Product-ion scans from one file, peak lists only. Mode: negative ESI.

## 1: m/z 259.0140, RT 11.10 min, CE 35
146.9611 <1000>
213.0080 <66>
231.0185 <21>

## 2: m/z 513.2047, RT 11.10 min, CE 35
178.1241 <56>
182.0592 <43>
254.1400 <634>
255.1434 <57>
412.1563 <317>
420.1429 <65>
421.2106 <389>
422.2139 <58>
454.1302 <576>
455.1336 <70>
467.2159 <173>
479.2158 <1000>
480.2190 <156>
481.1777 <44>

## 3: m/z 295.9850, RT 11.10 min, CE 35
164.9272 <29>
166.9243 <71>
172.9914 <32>
203.0020 <169>
216.0278 <42>
221.9841 <62>
224.9839 <847>
225.9872 <43>
227.9971 <106>
249.9791 <63>
251.9947 <1000>
252.9982 <60>
277.9739 <892>
278.9773 <58>

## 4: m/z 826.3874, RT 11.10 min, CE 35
275.0706 <198>
748.8500 <625>
749.3517 <437>
772.3911 <326>
772.8927 <235>
794.3856 <370>
794.8876 <238>
802.3747 <224>
808.3749 <263>
808.8759 <209>
811.3798 <1000>
811.8812 <749>
812.3816 <281>
817.3793 <287>

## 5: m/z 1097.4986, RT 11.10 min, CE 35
576.2501 <94>
820.3340 <26>
925.4499 <30>
941.3962 <26>
987.4293 <54>
988.4285 <28>
1005.4389 <379>
1006.4416 <166>
1037.4655 <37>
1055.4749 <32>
1079.4871 <1000>
1080.4894 <334>

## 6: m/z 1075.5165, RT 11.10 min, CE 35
901.4046 <61>
903.4681 <28>
919.4154 <31>
983.4573 <91>
984.4604 <43>
1015.4834 <31>
1039.4945 <85>
1040.4932 <46>
1057.5048 <1000>
1058.5078 <366>

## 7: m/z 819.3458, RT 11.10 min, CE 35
779.3194 <317>
779.8218 <292>
780.3227 <115>
788.3266 <640>
788.8277 <455>
789.3282 <165>
792.3294 <151>
792.8282 <129>
797.3337 <308>
797.8333 <149>
801.3340 <1000>
801.8357 <672>
802.3371 <184>
810.3390 <312>

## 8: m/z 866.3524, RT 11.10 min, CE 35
477.1707 <28>
509.2211 <33>
606.2349 <42>
751.3251 <33>
831.3128 <562>
832.3148 <103>
848.3390 <1000>
849.3373 <191>
850.8291 <24>
852.3348 <51>

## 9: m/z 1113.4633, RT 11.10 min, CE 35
592.2139 <70>
836.2998 <21>
1003.3938 <61>
1004.3923 <30>
1021.4042 <1000>
1022.4069 <358>
1071.4374 <26>
1095.4534 <276>
1096.4541 <96>

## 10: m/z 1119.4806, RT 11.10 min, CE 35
524.2131 <46>
576.2515 <24>
581.2340 <108>
649.2585 <33>
706.2811 <54>
1009.4133 <36>
1010.4021 <21>
1027.4211 <1000>
1028.4233 <306>
1077.4584 <32>
1101.4716 <91>
1102.4696 <33>

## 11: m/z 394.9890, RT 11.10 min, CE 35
174.9559 <43>
190.9280 <28>
242.9432 <22>
258.9158 <43>
259.0134 <235>
282.8746 <23>
326.9029 <78>
327.0008 <1000>
327.0924 <29>
328.0044 <77>
348.9087 <37>

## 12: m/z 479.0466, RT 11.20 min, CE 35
259.0136 <165>
327.0010 <82>
342.9728 <31>
343.0709 <189>
344.0747 <26>
349.0140 <22>
410.9596 <55>
411.0583 <1000>
411.1485 <39>
412.0618 <126>
432.9665 <46>
433.0398 <25>
